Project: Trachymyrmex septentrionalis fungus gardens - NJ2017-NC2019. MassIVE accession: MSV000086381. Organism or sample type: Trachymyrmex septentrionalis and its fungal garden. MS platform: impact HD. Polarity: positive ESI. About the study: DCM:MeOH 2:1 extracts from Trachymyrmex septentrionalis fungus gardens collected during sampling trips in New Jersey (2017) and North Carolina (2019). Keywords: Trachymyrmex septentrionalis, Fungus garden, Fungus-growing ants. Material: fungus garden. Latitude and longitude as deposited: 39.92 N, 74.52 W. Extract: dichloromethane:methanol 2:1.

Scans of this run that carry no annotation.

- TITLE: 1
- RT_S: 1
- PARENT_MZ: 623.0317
289.9306(6) 331.9438(11) 351.9513(7) 393.9640(19)
413.9706(12) 415.9670(14) 455.9836(16) 457.9795(6)
475.9897(17) 477.9848(35) 540.0040(86) 541.0059(9)
558.0158(28) 623.0314(100)

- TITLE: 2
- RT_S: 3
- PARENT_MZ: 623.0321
289.9324(6) 331.9435(9) 351.9512(7) 393.9639(19)
413.9709(13) 415.9664(12) 455.9832(16) 457.9773(6)
475.9892(18) 477.9856(37) 540.0036(94) 541.0051(9)
558.0145(28) 623.0313(100)

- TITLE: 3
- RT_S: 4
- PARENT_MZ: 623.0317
289.9323(6) 331.9451(11) 351.9515(7) 393.9644(18)
413.9705(11) 415.9672(11) 455.9832(18) 457.9770(5)
475.9894(20) 477.9861(36) 540.0043(90) 541.0065(10)
558.0147(30) 623.0315(100)

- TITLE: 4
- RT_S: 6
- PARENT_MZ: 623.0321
289.9313(6) 331.9431(9) 351.9525(7) 393.9634(20)
413.9706(13) 415.9669(13) 455.9830(17) 457.9784(5)
475.9892(19) 477.9858(37) 540.0038(91) 541.0067(9)
558.0143(31) 623.0318(100)

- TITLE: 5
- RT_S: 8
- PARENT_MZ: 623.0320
289.9321(6) 331.9452(10) 351.9510(9) 393.9636(19)
413.9699(13) 415.9666(12) 455.9840(18) 457.9771(5)
475.9906(18) 477.9850(35) 540.0037(86) 541.0070(9)
558.0148(27) 623.0316(100)

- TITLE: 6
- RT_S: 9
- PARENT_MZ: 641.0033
455.9824(26) 602.0269(100) 603.0217(30) 641.0072(31)

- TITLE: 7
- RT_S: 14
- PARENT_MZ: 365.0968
138.9499(8) 157.0118(7) 175.0359(12) 196.9611(2)
203.0351(29) 211.0504(3) 214.9716(3) 229.0171(5)
232.9854(8) 235.0514(5) 249.0675(4) 327.1034(13)
328.1071(2) 365.0973(100)

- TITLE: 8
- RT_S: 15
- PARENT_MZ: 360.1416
68.9998(5) 81.0022(6) 84.9979(100) 86.0011(6)
91.0096(5) 96.9997(37) 99.0155(10) 109.0012(22)
115.0126(7) 127.0139(72) 128.0174(6) 145.0265(92)
163.0387(21) 205.0502(10)

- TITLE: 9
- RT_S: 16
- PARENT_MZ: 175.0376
70.0309(7) 71.0283(9) 84.0498(5) 84.9981(9)
86.0296(26) 87.0137(22) 96.0518(5) 97.0507(6)
114.0275(11) 117.0293(8) 118.0601(100) 128.0443(13)

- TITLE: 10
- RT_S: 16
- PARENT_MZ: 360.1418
69.0002(8) 81.0019(6) 84.9979(100) 86.0022(5)
91.0098(8) 96.9992(47) 99.0150(13) 109.0013(27)
115.0121(10) 127.0141(70) 145.0262(85) 146.0293(5)
163.0393(23) 205.0507(6)

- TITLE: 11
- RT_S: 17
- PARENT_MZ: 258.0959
86.0659(24) 96.0160(4) 98.9556(20) 104.0793(72)
105.0826(5) 112.0229(5) 118.0605(6) 124.0140(30)
124.9744(100) 138.9491(4) 157.0147(4) 166.0421(12)
184.0538(68) 258.0940(5)

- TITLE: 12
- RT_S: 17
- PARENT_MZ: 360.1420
84.9979(100) 91.0090(10) 96.9998(60) 99.0140(9)
109.0007(38) 115.0104(9) 127.0141(81) 145.0255(73)
163.0380(20) 170.9529(7) 172.0287(18) 175.0379(12)
210.0543(7) 224.9911(9)

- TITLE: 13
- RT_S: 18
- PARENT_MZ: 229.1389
70.0321(20) 96.0513(5) 98.0321(4) 98.9463(6)
112.0233(4) 114.0273(10) 114.0671(4) 116.0452(6)
124.0492(6) 126.0647(6) 142.0626(100) 143.0662(9)
170.0609(7) 229.1387(81)

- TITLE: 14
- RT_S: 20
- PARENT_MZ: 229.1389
70.0314(11) 84.0503(3) 96.0510(9) 98.0309(4)
98.9463(4) 114.0284(7) 114.0649(3) 116.0422(4)
124.0503(5) 126.0639(3) 139.9782(2) 142.0627(100)
143.0675(4) 229.1391(83)

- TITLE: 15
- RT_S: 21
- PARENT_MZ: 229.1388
70.0325(15) 84.0493(3) 96.0517(6) 114.0283(10)
114.0649(5) 116.0451(4) 124.0501(6) 126.0662(2)
142.0628(100) 143.0652(6) 170.0600(2) 229.1393(84)

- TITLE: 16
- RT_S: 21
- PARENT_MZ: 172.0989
69.0000(6) 70.0320(100) 71.0291(13) 84.0130(6)
84.9321(6) 86.0306(13) 86.0646(5) 87.0134(18)
94.0354(5) 96.0157(6) 96.9973(5) 109.0233(5)
112.0594(30) 138.0432(13)

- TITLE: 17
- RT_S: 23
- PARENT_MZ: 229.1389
70.0322(13) 84.0507(5) 96.0522(5) 98.0309(4)
111.0166(3) 114.0270(10) 114.0649(3) 116.0425(3)
124.0497(8) 142.0628(100) 143.0682(4) 170.0615(4)
172.0783(2) 229.1390(82)

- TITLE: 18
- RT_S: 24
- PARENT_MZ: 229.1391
70.0319(20) 96.0518(8) 110.0315(2) 111.0163(2)
114.0279(10) 114.0641(4) 116.0443(5) 123.0548(3)
124.0518(6) 142.0627(100) 143.0658(8) 170.0609(4)
172.0769(3) 229.1388(96)

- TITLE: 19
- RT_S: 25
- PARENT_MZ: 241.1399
70.0315(2) 84.0500(4) 96.0141(1) 98.0660(2)
99.0148(1) 116.0446(2) 128.0829(4) 138.0288(1)
144.0775(1) 168.0802(3) 196.0790(11) 213.1454(1)
239.0783(1) 241.1394(100)

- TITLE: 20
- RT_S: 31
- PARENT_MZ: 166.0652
77.0060(3) 79.0225(10) 84.9283(3) 91.0252(10)
93.0407(4) 95.0220(4) 102.0178(3) 103.0264(88)
104.0292(7) 105.0450(3) 119.0451(3) 120.0549(100)
121.0584(3)

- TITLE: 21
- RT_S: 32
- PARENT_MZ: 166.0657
79.0232(3) 84.9297(5) 91.0240(8) 93.0246(2)
93.0408(7) 95.0207(4) 103.0262(100) 104.0285(6)
105.0165(2) 107.0204(3) 119.0474(3) 120.0548(89)
121.0595(10)

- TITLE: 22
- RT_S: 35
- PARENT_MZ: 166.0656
77.0072(3) 79.0243(3) 84.9294(5) 91.0255(6)
93.0405(12) 95.0197(3) 103.0263(100) 104.0311(5)
105.0185(2) 107.0228(4) 118.0380(3) 120.0551(98)
121.0569(5)

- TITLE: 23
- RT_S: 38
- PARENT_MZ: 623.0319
289.9316(8) 331.9437(10) 351.9509(9) 353.9484(6)
393.9632(24) 413.9712(15) 415.9675(11) 455.9837(22)
475.9902(23) 477.9852(38) 540.0046(100) 541.0056(11)
558.0146(33) 623.0312(93)

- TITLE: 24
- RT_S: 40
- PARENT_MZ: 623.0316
289.9305(7) 331.9448(14) 351.9514(9) 393.9645(23)
413.9708(16) 415.9663(15) 455.9825(23) 457.9788(7)
475.9893(21) 477.9852(44) 540.0040(100) 541.0084(11)
558.0157(36) 623.0320(96)

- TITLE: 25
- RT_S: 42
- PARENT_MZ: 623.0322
289.9320(6) 331.9450(13) 351.9517(10) 393.9636(21)
413.9717(15) 415.9661(11) 455.9827(19) 457.9779(6)
475.9896(20) 477.9847(37) 540.0038(94) 541.0059(9)
558.0155(30) 623.0319(100)

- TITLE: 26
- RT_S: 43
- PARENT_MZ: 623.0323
289.9317(6) 331.9436(14) 351.9521(9) 393.9642(24)
413.9712(13) 415.9673(13) 455.9827(20) 457.9777(5)
475.9891(21) 477.9857(40) 540.0038(90) 541.0061(9)
558.0140(30) 623.0320(100)

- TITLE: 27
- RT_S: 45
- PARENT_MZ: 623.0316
289.9322(7) 331.9446(13) 351.9514(9) 393.9644(24)
413.9702(16) 415.9674(15) 455.9829(21) 457.9776(6)
475.9898(25) 477.9855(38) 540.0037(98) 541.0063(11)
558.0149(31) 623.0312(100)

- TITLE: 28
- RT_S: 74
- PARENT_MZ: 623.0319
289.9312(7) 331.9451(12) 351.9509(8) 393.9638(24)
413.9715(14) 415.9668(15) 455.9824(18) 457.9784(7)
475.9905(22) 477.9856(34) 540.0036(95) 541.0053(10)
558.0159(33) 623.0312(100)

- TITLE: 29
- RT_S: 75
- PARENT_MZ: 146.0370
77.0067(3) 91.0241(16) 95.0210(1) 104.0218(6)
105.0144(2) 117.0312(9) 118.0392(10) 128.0235(8)
129.0255(2) 146.0369(100)

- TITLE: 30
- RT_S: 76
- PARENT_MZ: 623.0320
289.9326(7) 331.9442(12) 351.9518(8) 393.9646(22)
413.9711(15) 415.9675(12) 455.9837(20) 457.9793(7)
475.9906(19) 477.9862(38) 540.0043(97) 541.0089(9)
558.0159(30) 623.0322(100)
